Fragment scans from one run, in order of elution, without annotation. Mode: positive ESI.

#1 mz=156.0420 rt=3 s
mass_to_charge = [156.042,113.964,131.974,72.938,74.097,90.948,130.063,115.964,108.958,96.938,133.950,136.899,89.958,55.935];
relInt = [1.00,0.34,0.27,0.25,0.18,0.13,0.12,0.03,0.02,0.02,0.02,0.02,0.02,0.01];

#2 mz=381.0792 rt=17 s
mass_to_charge = [381.078,138.055,84.081,72.081,161.029,143.020,129.102,168.065,268.091,309.016,126.055];
relInt = [1.00,0.21,0.17,0.09,0.08,0.07,0.07,0.07,0.07,0.07,0.07];

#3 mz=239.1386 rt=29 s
mass_to_charge = [239.138,123.092,136.076,192.088,179.155,138.091,165.054,84.081,182.081,129.102,135.091,101.060,224.089,70.066,72.081,139.086,193.095,55.055,194.080,110.071,195.113,222.110,120.080,84.045,179.055,96.044,222.038,140.034,140.068,193.132,130.086,220.095,179.080,221.175,60.045,180.064];
relInt = [1.00,0.49,0.23,0.14,0.12,0.12,0.11,0.10,0.10,0.10,0.08,0.08,0.08,0.07,0.07,0.07,0.07,0.07,0.06,0.05,0.04,0.04,0.04,0.04,0.04,0.04,0.04,0.04,0.04,0.03,0.03,0.03,0.03,0.03,0.03,0.03];

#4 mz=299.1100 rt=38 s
mass_to_charge = [299.112,234.112,262.108,84.081,151.050,280.117,210.064,136.061,263.112,120.081,70.066,138.055,166.086,196.201,72.081,52.045,76.065,90.092];
relInt = [1.00,0.19,0.19,0.15,0.14,0.14,0.13,0.09,0.09,0.09,0.08,0.07,0.07,0.06,0.06,0.05,0.05,0.05];

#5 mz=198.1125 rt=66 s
mass_to_charge = [198.111,152.107,180.113,98.061,101.060,180.100,134.096,174.985,151.075,136.112];
relInt = [1.00,0.13,0.12,0.12,0.10,0.09,0.08,0.07,0.06,0.05];

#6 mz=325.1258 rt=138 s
mass_to_charge = [325.125,211.106,84.082,86.097,72.082,56.958,161.121,262.869,86.868,70.066,120.081,76.968];
relInt = [1.00,0.10,0.08,0.07,0.05,0.04,0.04,0.04,0.04,0.04,0.04,0.04];

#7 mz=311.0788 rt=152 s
mass_to_charge = [311.079,293.135,86.097,70.066,84.081,247.132,211.055,72.082,136.076,90.997,105.070,55.902];
relInt = [1.00,0.06,0.06,0.04,0.04,0.03,0.03,0.02,0.02,0.02,0.02,0.02];

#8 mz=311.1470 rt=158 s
mass_to_charge = [311.145,70.066,139.051,84.081,252.169,293.137,86.097,117.987,234.259,186.942,164.214,86.921,129.024,88.047,72.081,107.050,113.142];
relInt = [1.00,0.07,0.07,0.06,0.06,0.06,0.06,0.04,0.04,0.04,0.04,0.04,0.04,0.04,0.04,0.04,0.04];

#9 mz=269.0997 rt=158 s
mass_to_charge = [269.100,84.081,145.101,211.148,110.072,193.887,251.179,167.165,73.096,80.009];
relInt = [1.00,0.19,0.19,0.17,0.16,0.16,0.15,0.15,0.13,0.11];

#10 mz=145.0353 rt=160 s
mass_to_charge = [122.019,84.960,97.008,117.070,145.035];
relInt = [1.00,0.08,0.07,0.04,0.04];

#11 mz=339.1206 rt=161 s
mass_to_charge = [339.120,86.097,70.066,321.168,84.081,120.081,129.104,128.940,93.924];
relInt = [1.00,0.12,0.12,0.10,0.08,0.08,0.06,0.05,0.05];

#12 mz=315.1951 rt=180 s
mass_to_charge = [315.199,149.060,269.191,251.179,297.185,107.049,297.112,105.070,157.101,297.219,145.101,175.111,280.190,131.086,112.076,107.086,81.070,95.086,209.131,93.070,100.076,171.117,91.055,121.101,187.111,211.148,279.171,197.134,133.101,147.117,69.071,185.132,111.030,123.081,109.101,111.081];
relInt = [1.00,0.41,0.30,0.28,0.26,0.17,0.16,0.16,0.16,0.15,0.15,0.15,0.13,0.12,0.12,0.12,0.12,0.11,0.11,0.10,0.09,0.09,0.09,0.08,0.08,0.08,0.08,0.07,0.07,0.07,0.07,0.07,0.07,0.07,0.06,0.06];

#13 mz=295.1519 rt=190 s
mass_to_charge = [295.149,277.140,259.132,168.102,136.076,95.086,84.081,264.920,69.071,83.086,80.039];
relInt = [1.00,0.10,0.10,0.10,0.09,0.09,0.07,0.07,0.07,0.06,0.06];

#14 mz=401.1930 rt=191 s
mass_to_charge = [401.193,72.081,86.097,279.279,70.066,292.211,203.068,180.076,274.751,129.102,236.271,123.934,130.989,55.967,55.972];
relInt = [1.00,0.10,0.09,0.07,0.07,0.06,0.06,0.06,0.06,0.06,0.06,0.06,0.05,0.05,0.05];

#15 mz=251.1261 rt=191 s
mass_to_charge = [251.126,159.117,145.101,233.116,81.071,163.111,119.086,149.096,187.148,204.101,107.086,209.133,121.101,169.101,109.065,187.111,205.122,107.941,147.117,79.055];
relInt = [1.00,0.18,0.17,0.14,0.14,0.12,0.11,0.11,0.11,0.11,0.11,0.11,0.10,0.10,0.10,0.09,0.08,0.07,0.07,0.07];

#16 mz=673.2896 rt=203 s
mass_to_charge = [344.173,343.165,673.291,345.176,285.160,180.102];
relInt = [1.00,0.38,0.10,0.10,0.05,0.04];

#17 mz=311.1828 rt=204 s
mass_to_charge = [311.182,265.158,294.207,105.070,81.070,107.086,211.074,123.043,172.954,220.824,185.134,194.955,57.019];
relInt = [1.00,0.09,0.05,0.05,0.05,0.04,0.04,0.04,0.04,0.04,0.04,0.03,0.03];

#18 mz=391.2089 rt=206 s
mass_to_charge = [391.209,149.023,233.166,120.081,373.198,86.097,105.070,95.086,307.297,71.086,170.112];
relInt = [1.00,0.13,0.12,0.11,0.09,0.06,0.05,0.05,0.05,0.04,0.04];

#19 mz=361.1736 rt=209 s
mass_to_charge = [361.170,204.063,148.073,234.109,245.788,121.064,349.653,131.085,259.863,206.145,278.217];
relInt = [1.00,0.50,0.08,0.08,0.05,0.04,0.04,0.03,0.03,0.03,0.03];

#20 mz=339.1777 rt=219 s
mass_to_charge = [339.179,126.091,107.086,83.086,95.086,81.070,55.055,123.081,191.054,110.060,321.260,127.075,229.158,233.265,97.894,55.037,135.116];
relInt = [1.00,0.18,0.11,0.09,0.09,0.09,0.07,0.07,0.07,0.06,0.06,0.06,0.06,0.05,0.05,0.05,0.05];

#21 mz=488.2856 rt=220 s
mass_to_charge = [196.108,178.097,488.287,184.108,110.071];
relInt = [1.00,0.24,0.21,0.08,0.07];

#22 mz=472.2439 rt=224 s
mass_to_charge = [180.102,303.170,347.160,124.076,181.105,472.240,168.066];
relInt = [1.00,0.23,0.22,0.06,0.06,0.05,0.05];

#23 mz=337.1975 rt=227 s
mass_to_charge = [337.199,126.091,95.086,173.132,145.100,81.070,121.101,273.184,107.086,291.190,319.188,255.174,55.055,100.114,64.017,57.034];
relInt = [1.00,0.11,0.10,0.10,0.10,0.09,0.08,0.08,0.08,0.07,0.07,0.07,0.06,0.06,0.05,0.04];

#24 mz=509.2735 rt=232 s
mass_to_charge = [180.102,144.081,168.102,217.097,305.185,181.106,293.185];
relInt = [1.00,0.29,0.14,0.10,0.07,0.05,0.04];

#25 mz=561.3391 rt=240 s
mass_to_charge = [561.340,543.332,140.068,548.980,271.840,326.069,364.263,124.884,51.946];
relInt = [1.00,0.10,0.10,0.09,0.08,0.08,0.08,0.07,0.06];

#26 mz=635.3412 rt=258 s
mass_to_charge = [331.163,202.084,148.073,206.079,327.167,204.063,332.165];
relInt = [1.00,0.43,0.21,0.20,0.16,0.14,0.09];

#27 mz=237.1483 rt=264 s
mass_to_charge = [237.145,181.086,191.143,177.127,159.117,219.138,221.132,181.101,224.125,135.081,95.086,107.086,222.137,195.117,121.065,173.133,167.070,81.071,101.024,69.071,201.128,56.965,109.102,121.101,119.086,191.104,179.107,203.869,55.055,141.909,139.076,163.147,123.080,192.145,157.102,198.827];
relInt = [1.00,0.48,0.39,0.34,0.31,0.26,0.25,0.23,0.23,0.14,0.12,0.11,0.10,0.10,0.10,0.09,0.08,0.08,0.08,0.08,0.07,0.07,0.07,0.07,0.06,0.06,0.05,0.05,0.05,0.05,0.05,0.05,0.05,0.05,0.04,0.04];

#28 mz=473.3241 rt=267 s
mass_to_charge = [473.328,109.101,81.070,159.117,95.086,107.086,121.101,173.133,201.164,119.085,69.071,161.132,175.148,153.035,134.045,137.096,216.180,111.990];
relInt = [1.00,0.17,0.17,0.13,0.12,0.12,0.11,0.11,0.11,0.10,0.10,0.10,0.09,0.09,0.08,0.08,0.07,0.07];

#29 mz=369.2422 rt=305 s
mass_to_charge = [323.236,369.239,145.101,109.065,351.231,97.065,95.086,199.148,305.227,213.164,81.070,107.086,324.241,197.133,163.111,93.070,171.117,177.128,159.117,173.133,333.220,157.101,121.065,351.302,133.101,149.132,209.132,227.180,195.118,227.143,135.117,187.148,351.192,211.148,250.029,121.101];
relInt = [1.00,0.52,0.44,0.29,0.28,0.24,0.22,0.21,0.19,0.18,0.17,0.16,0.16,0.13,0.12,0.12,0.12,0.12,0.12,0.11,0.11,0.11,0.10,0.10,0.10,0.10,0.10,0.09,0.09,0.09,0.09,0.08,0.08,0.08,0.08,0.07];

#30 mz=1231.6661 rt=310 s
mass_to_charge = [349.143,367.154,510.227,224.059,385.143,331.132,456.216,350.147,242.070,372.159,361.142];
relInt = [1.00,0.48,0.13,0.10,0.10,0.09,0.09,0.07,0.05,0.04,0.04];

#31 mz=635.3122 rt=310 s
mass_to_charge = [349.143,367.154,224.059,510.228,331.134,456.216,242.070,385.142,180.102,350.146,343.140,372.158,254.069,361.141];
relInt = [1.00,0.45,0.21,0.15,0.12,0.11,0.10,0.08,0.08,0.07,0.06,0.06,0.05,0.04];

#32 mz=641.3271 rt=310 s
mass_to_charge = [224.066,337.150,212.066,315.168,349.150,355.161,338.153,225.069];
relInt = [1.00,0.69,0.39,0.20,0.13,0.05,0.05,0.04];

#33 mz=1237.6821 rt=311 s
mass_to_charge = [224.066,315.167,337.149,202.084,212.066,148.073,327.167,349.148,315.201,316.170,619.348,969.837,641.323,203.085,462.844,1021.410,213.213,1073.017];
relInt = [1.00,0.96,0.68,0.64,0.21,0.20,0.16,0.09,0.08,0.08,0.08,0.05,0.05,0.05,0.04,0.04,0.04,0.04];

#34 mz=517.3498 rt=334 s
mass_to_charge = [517.344,499.341,458.340,484.426,306.278,487.008,138.881,195.061,479.554,193.237,131.849];
relInt = [1.00,0.23,0.06,0.06,0.05,0.05,0.05,0.05,0.05,0.04,0.04];

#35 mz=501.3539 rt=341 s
mass_to_charge = [501.359,264.269,351.216,85.887,115.095,62.047];
relInt = [1.00,0.10,0.04,0.04,0.04,0.03];

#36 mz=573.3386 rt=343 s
mass_to_charge = [202.084,315.167,148.073,327.168,573.339,146.057,316.167,334.227,272.313,111.957,135.878,53.050];
relInt = [1.00,0.60,0.30,0.22,0.11,0.09,0.08,0.07,0.07,0.06,0.06,0.05];

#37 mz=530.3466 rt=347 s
mass_to_charge = [140.068,530.351,513.344,114.062,88.996,145.989,169.123];
relInt = [1.00,0.18,0.06,0.06,0.06,0.05,0.05];

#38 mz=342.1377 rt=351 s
mass_to_charge = [319.121,337.132,189.043,207.054,320.124,201.043,301.110,56.966,171.032,342.135,81.071,132.081,145.101];
relInt = [1.00,0.34,0.29,0.17,0.12,0.10,0.10,0.07,0.06,0.06,0.05,0.04,0.04];

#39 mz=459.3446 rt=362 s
mass_to_charge = [459.345,109.102,107.086,95.086,149.096,441.338,119.086,423.324,147.116,187.111,443.431,407.887,81.070,436.145,133.101,285.158,119.921,109.126,72.044,73.050];
relInt = [1.00,0.09,0.05,0.05,0.05,0.05,0.04,0.04,0.04,0.04,0.04,0.04,0.04,0.03,0.03,0.03,0.03,0.03,0.03,0.02];

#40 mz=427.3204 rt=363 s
mass_to_charge = [149.096,427.326,135.117,109.102,81.070,95.086,147.117,107.086,161.132,149.133,119.086,121.101,145.101,133.101,159.117,359.159,409.309,67.055,215.180,173.133,105.070,201.164,169.086,83.086,175.148,93.070,131.086,153.091,227.180,163.149,69.071,187.148,137.133,185.132,317.210,211.148];
relInt = [1.00,0.56,0.32,0.31,0.31,0.28,0.22,0.21,0.21,0.19,0.19,0.19,0.17,0.17,0.16,0.16,0.14,0.13,0.13,0.12,0.12,0.12,0.12,0.12,0.12,0.10,0.09,0.09,0.07,0.07,0.07,0.07,0.07,0.07,0.06,0.06];

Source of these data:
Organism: Rattus norvegicus
Mass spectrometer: Q Exactive
Strain: Sprague Dawley
Material: feces
Time: time point 2
Method: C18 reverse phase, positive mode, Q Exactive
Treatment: control diet
Latitude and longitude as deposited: 42.06 N, 87.67 W
Extract: methanol-water methanol-water (1:1)
Study: ONR Primary - Stool and Plasma
